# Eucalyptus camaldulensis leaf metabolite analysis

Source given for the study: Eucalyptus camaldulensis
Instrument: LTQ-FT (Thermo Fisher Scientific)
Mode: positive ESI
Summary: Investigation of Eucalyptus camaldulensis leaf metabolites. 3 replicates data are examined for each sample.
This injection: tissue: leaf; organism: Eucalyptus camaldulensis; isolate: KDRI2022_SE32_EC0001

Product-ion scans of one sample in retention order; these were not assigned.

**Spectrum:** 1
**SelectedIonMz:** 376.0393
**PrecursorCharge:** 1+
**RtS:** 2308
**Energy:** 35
picco 307.971 int. 100

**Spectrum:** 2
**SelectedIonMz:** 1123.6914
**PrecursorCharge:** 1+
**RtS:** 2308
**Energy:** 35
picco 994.713 int. 7
picco 1065.634 int. 100
picco 1066.620 int. 4
picco 1105.651 int. 24

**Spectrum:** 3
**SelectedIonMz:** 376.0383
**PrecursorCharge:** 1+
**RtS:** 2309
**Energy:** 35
picco 307.965 int. 100

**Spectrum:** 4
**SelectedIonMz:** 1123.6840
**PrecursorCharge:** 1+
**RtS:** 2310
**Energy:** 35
picco 994.592 int. 8
picco 1037.667 int. 4
picco 1065.617 int. 100
picco 1105.668 int. 25

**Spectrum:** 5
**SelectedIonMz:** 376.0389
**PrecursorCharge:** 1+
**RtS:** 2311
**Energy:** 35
picco 307.978 int. 100

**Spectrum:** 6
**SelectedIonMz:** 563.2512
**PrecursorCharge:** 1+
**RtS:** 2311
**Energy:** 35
picco 277.244 int. 4
picco 401.150 int. 4
picco 527.238 int. 5
picco 545.193 int. 100

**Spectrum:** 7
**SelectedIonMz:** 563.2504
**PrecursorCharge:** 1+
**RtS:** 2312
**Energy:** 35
picco 277.169 int. 4
picco 527.313 int. 5
picco 545.197 int. 100

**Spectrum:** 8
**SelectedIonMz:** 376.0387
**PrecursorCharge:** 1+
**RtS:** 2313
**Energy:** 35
picco 307.992 int. 100

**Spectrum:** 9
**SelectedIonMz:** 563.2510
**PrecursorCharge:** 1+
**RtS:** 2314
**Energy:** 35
picco 277.246 int. 4
picco 527.315 int. 6
picco 545.190 int. 100

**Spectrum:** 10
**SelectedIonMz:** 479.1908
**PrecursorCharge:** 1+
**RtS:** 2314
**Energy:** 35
picco 245.186 int. 36
picco 257.182 int. 38
picco 261.148 int. 5
picco 275.122 int. 100
picco 317.156 int. 97
picco 318.270 int. 5
picco 359.161 int. 16
picco 423.212 int. 45

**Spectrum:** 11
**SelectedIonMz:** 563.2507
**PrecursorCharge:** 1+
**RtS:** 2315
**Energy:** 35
picco 277.266 int. 4
picco 527.298 int. 5
picco 545.199 int. 100

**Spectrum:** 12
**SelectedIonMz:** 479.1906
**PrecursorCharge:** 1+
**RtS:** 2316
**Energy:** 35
picco 245.084 int. 33
picco 257.094 int. 36
picco 261.137 int. 5
picco 275.099 int. 100
picco 299.125 int. 4
picco 317.138 int. 88
picco 359.183 int. 12
picco 423.151 int. 41

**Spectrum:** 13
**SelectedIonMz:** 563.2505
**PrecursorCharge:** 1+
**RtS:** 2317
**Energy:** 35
picco 277.174 int. 5
picco 527.292 int. 5
picco 545.177 int. 100

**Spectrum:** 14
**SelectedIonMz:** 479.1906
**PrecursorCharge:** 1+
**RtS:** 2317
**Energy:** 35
picco 245.071 int. 30
picco 257.190 int. 33
picco 261.192 int. 5
picco 275.139 int. 100
picco 317.150 int. 87
picco 359.141 int. 13
picco 423.139 int. 42

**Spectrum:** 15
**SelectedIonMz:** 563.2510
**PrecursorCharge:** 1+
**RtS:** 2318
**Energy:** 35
picco 277.146 int. 5
picco 527.316 int. 5
picco 545.209 int. 100

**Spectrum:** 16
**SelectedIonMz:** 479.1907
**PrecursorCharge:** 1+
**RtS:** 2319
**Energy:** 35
picco 245.075 int. 27
picco 257.092 int. 32
picco 261.144 int. 4
picco 275.155 int. 100
picco 276.237 int. 4
picco 299.206 int. 4
picco 317.163 int. 88
picco 318.172 int. 5
picco 359.228 int. 14
picco 423.170 int. 35

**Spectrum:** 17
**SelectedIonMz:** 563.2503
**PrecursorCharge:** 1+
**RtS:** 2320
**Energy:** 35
picco 277.194 int. 5
picco 527.284 int. 5
picco 545.197 int. 100

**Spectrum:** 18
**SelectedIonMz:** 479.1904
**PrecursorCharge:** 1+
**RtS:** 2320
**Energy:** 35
picco 245.156 int. 29
picco 257.179 int. 37
picco 275.133 int. 100
picco 299.163 int. 4
picco 317.238 int. 87
picco 359.211 int. 14
picco 423.141 int. 43

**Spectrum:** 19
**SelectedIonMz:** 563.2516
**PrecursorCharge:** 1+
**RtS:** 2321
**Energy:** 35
picco 277.164 int. 4
picco 527.214 int. 5
picco 545.186 int. 100

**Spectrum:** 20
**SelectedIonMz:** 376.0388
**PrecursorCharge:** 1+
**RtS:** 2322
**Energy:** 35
picco 307.990 int. 100

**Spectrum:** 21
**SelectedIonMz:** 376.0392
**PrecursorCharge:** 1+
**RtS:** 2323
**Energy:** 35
picco 307.972 int. 100

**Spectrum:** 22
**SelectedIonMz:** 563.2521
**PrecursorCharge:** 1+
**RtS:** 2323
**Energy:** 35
picco 277.249 int. 5
picco 351.246 int. 8
picco 517.260 int. 4
picco 527.312 int. 7
picco 545.187 int. 100

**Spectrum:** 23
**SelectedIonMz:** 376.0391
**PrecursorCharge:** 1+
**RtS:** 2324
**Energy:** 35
picco 307.957 int. 100

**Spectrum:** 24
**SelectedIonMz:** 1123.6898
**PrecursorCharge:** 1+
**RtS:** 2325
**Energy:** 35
picco 994.597 int. 7
picco 1065.649 int. 100
picco 1105.640 int. 24

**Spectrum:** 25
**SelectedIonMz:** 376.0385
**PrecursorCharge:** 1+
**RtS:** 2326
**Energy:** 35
picco 307.976 int. 100

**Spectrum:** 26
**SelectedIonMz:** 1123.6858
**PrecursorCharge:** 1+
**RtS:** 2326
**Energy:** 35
picco 994.595 int. 7
picco 1065.627 int. 100
picco 1105.673 int. 23

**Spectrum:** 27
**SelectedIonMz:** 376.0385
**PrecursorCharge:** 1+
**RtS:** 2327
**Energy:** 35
picco 307.997 int. 100

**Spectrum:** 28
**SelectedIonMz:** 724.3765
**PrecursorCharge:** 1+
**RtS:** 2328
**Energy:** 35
picco 353.367 int. 16
picco 369.945 int. 16
picco 395.342 int. 20
picco 491.174 int. 19
picco 509.191 int. 41
picco 526.845 int. 16
picco 540.409 int. 22
picco 557.342 int. 17
picco 562.357 int. 23
picco 571.282 int. 15
picco 573.346 int. 18
picco 639.077 int. 23
picco 664.367 int. 14
picco 679.200 int. 35
picco 680.430 int. 36
picco 688.446 int. 20
picco 706.415 int. 100
picco 707.386 int. 25

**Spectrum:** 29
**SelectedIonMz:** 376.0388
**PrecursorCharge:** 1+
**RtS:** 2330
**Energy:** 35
picco 307.970 int. 100

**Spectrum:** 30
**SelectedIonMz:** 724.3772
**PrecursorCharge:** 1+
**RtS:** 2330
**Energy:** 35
picco 283.206 int. 37
picco 301.206 int. 21
picco 383.447 int. 26
picco 395.209 int. 29
picco 437.226 int. 26
picco 455.220 int. 61
picco 467.186 int. 25
picco 476.151 int. 22
picco 509.159 int. 56
picco 514.318 int. 26
picco 527.329 int. 77
picco 650.890 int. 20
picco 671.172 int. 41
picco 678.036 int. 32
picco 680.393 int. 34
picco 705.616 int. 46
picco 706.432 int. 100
picco 707.472 int. 23

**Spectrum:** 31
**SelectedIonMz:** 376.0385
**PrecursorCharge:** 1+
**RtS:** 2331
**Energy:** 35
picco 307.988 int. 100

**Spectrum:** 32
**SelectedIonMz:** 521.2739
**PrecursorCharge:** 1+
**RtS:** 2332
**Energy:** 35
picco 369.175 int. 100

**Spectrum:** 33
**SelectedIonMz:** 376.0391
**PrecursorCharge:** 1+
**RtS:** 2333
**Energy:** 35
picco 307.962 int. 100

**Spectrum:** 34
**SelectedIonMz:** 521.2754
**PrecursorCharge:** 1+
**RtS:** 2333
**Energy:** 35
picco 369.203 int. 100

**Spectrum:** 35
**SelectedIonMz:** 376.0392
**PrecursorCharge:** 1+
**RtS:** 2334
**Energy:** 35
picco 307.979 int. 100

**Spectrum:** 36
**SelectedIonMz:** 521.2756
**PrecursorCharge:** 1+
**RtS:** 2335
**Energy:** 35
picco 369.186 int. 100

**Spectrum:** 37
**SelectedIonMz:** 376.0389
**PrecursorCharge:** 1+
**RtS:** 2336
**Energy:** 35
picco 307.956 int. 100

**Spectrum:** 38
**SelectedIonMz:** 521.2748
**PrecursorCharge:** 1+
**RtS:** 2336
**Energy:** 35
picco 369.182 int. 100

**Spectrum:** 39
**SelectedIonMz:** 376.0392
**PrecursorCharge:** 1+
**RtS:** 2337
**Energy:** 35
picco 307.995 int. 100

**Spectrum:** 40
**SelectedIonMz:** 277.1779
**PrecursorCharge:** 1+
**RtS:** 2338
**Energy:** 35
picco 149.159 int. 100
picco 176.205 int. 6
picco 184.953 int. 6
picco 202.999 int. 11
picco 205.126 int. 34
picco 213.119 int. 4
picco 221.122 int. 14
picco 223.242 int. 6
picco 235.107 int. 19
picco 249.136 int. 9
picco 259.076 int. 84

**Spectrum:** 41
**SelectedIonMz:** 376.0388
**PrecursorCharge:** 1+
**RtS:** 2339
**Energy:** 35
picco 308.002 int. 100

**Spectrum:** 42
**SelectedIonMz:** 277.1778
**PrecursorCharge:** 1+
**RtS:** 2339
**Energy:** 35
picco 138.064 int. 6
picco 149.085 int. 100
picco 203.104 int. 19
picco 211.149 int. 16
picco 216.922 int. 5
picco 220.870 int. 11
picco 223.129 int. 7
picco 231.127 int. 11
picco 235.037 int. 30
picco 249.258 int. 7
picco 259.212 int. 49
picco 260.221 int. 10
picco 268.210 int. 21

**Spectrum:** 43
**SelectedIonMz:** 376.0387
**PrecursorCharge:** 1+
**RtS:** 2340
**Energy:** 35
picco 307.945 int. 100

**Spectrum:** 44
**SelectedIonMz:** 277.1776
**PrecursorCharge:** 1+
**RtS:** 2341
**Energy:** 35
picco 149.111 int. 71
picco 167.073 int. 15
picco 177.104 int. 11
picco 192.928 int. 4
picco 203.010 int. 30
picco 204.815 int. 25
picco 207.112 int. 11
picco 221.174 int. 32
picco 223.052 int. 9
picco 231.150 int. 11
picco 235.112 int. 21
picco 248.121 int. 14
picco 248.855 int. 10
picco 256.102 int. 18
picco 259.244 int. 100
picco 259.984 int. 9
picco 264.818 int. 6
picco 267.871 int. 26

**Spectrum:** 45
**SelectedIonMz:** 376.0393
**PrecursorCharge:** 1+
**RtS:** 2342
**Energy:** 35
picco 307.982 int. 100

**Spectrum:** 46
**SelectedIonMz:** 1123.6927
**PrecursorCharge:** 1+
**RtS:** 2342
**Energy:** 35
picco 994.584 int. 7
picco 1065.617 int. 100
picco 1105.658 int. 24

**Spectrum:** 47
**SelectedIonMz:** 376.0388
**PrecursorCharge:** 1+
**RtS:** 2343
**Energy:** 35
picco 307.977 int. 100

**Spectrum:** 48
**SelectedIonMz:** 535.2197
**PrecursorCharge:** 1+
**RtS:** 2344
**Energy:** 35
picco 207.156 int. 9
picco 327.139 int. 7
picco 333.213 int. 10
picco 335.074 int. 29
picco 345.151 int. 11
picco 351.223 int. 100
picco 368.262 int. 10
picco 369.175 int. 54
picco 370.293 int. 10
picco 371.377 int. 9
picco 373.376 int. 9
picco 403.360 int. 19
picco 463.334 int. 6
picco 491.272 int. 18
picco 493.234 int. 19
picco 496.795 int. 13
picco 499.222 int. 6
picco 517.286 int. 16

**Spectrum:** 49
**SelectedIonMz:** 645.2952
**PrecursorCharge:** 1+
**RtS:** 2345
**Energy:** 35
picco 448.211 int. 4
picco 490.245 int. 6
picco 522.176 int. 9
picco 595.250 int. 4
picco 613.220 int. 100

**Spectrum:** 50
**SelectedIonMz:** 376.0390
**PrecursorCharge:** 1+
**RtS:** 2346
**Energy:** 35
picco 307.999 int. 100

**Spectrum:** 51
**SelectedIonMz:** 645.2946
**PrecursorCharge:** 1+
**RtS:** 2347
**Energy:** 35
picco 448.190 int. 4
picco 490.191 int. 6
picco 522.199 int. 8
picco 595.224 int. 5
picco 613.180 int. 100

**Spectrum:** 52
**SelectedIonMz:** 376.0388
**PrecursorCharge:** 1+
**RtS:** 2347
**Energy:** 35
picco 307.973 int. 100

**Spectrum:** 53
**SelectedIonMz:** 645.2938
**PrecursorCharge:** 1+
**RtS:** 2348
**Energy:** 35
picco 448.201 int. 4
picco 490.183 int. 6
picco 522.213 int. 9
picco 595.240 int. 5
picco 613.215 int. 100

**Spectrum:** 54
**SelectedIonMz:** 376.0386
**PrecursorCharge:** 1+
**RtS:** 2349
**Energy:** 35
picco 307.982 int. 100

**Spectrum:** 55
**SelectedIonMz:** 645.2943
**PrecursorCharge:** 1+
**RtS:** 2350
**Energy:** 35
picco 448.240 int. 4
picco 490.159 int. 6
picco 522.167 int. 9
picco 595.249 int. 4
picco 613.182 int. 100

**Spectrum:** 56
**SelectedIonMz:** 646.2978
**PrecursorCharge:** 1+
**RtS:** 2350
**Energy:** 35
picco 491.171 int. 4
picco 523.189 int. 6
picco 596.314 int. 4
picco 614.176 int. 100

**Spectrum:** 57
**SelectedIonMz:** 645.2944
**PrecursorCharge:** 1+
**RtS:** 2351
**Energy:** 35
picco 490.142 int. 6
picco 522.168 int. 8
picco 595.225 int. 4
picco 613.185 int. 100

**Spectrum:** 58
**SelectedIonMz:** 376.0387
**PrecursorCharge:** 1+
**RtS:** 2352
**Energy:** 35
picco 307.990 int. 100

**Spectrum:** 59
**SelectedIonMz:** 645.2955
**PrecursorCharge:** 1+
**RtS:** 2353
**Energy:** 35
picco 490.170 int. 6
picco 522.185 int. 9
picco 595.219 int. 5
picco 613.188 int. 100

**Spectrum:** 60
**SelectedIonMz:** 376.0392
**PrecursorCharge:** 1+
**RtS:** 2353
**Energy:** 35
picco 307.981 int. 100

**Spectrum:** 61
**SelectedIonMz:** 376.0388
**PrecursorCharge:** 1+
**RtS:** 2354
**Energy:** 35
picco 307.972 int. 100

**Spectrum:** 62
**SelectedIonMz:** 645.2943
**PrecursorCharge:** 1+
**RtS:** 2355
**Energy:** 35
picco 490.225 int. 6
picco 522.186 int. 8
picco 595.285 int. 4
picco 613.193 int. 100

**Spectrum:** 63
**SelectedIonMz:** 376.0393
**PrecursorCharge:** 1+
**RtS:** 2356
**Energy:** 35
picco 307.959 int. 100

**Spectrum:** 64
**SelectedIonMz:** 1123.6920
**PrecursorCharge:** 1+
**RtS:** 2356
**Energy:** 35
picco 994.579 int. 8
picco 1065.645 int. 100
picco 1105.677 int. 25

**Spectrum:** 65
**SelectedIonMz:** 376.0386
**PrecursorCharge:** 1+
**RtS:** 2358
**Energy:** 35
picco 307.979 int. 100

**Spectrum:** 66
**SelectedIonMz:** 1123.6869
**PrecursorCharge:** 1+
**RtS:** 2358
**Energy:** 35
picco 994.564 int. 7
picco 1037.595 int. 4
picco 1065.633 int. 100
picco 1105.632 int. 24

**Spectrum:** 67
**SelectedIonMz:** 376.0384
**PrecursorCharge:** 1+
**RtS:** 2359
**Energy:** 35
picco 307.975 int. 100

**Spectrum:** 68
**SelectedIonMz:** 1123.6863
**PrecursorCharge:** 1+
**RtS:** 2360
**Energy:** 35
picco 994.592 int. 8
picco 1037.620 int. 4
picco 1065.615 int. 100
picco 1105.670 int. 26

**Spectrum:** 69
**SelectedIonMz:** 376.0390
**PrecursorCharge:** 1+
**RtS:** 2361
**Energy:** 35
picco 307.972 int. 100

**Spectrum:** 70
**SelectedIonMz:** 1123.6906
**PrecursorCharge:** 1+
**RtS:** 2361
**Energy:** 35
picco 994.583 int. 7
picco 1065.610 int. 100
picco 1105.670 int. 26

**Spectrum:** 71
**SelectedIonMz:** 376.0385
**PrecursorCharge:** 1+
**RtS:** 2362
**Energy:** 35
picco 307.952 int. 100

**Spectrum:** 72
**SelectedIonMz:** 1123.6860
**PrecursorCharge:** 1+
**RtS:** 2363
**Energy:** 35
picco 994.562 int. 7
picco 1065.637 int. 100
picco 1105.651 int. 24

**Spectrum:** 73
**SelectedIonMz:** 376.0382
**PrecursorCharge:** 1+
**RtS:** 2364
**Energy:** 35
picco 308.004 int. 100

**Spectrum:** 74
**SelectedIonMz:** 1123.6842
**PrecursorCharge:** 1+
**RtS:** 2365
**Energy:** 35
picco 994.606 int. 8
picco 1037.657 int. 4
picco 1065.622 int. 100
picco 1105.663 int. 23
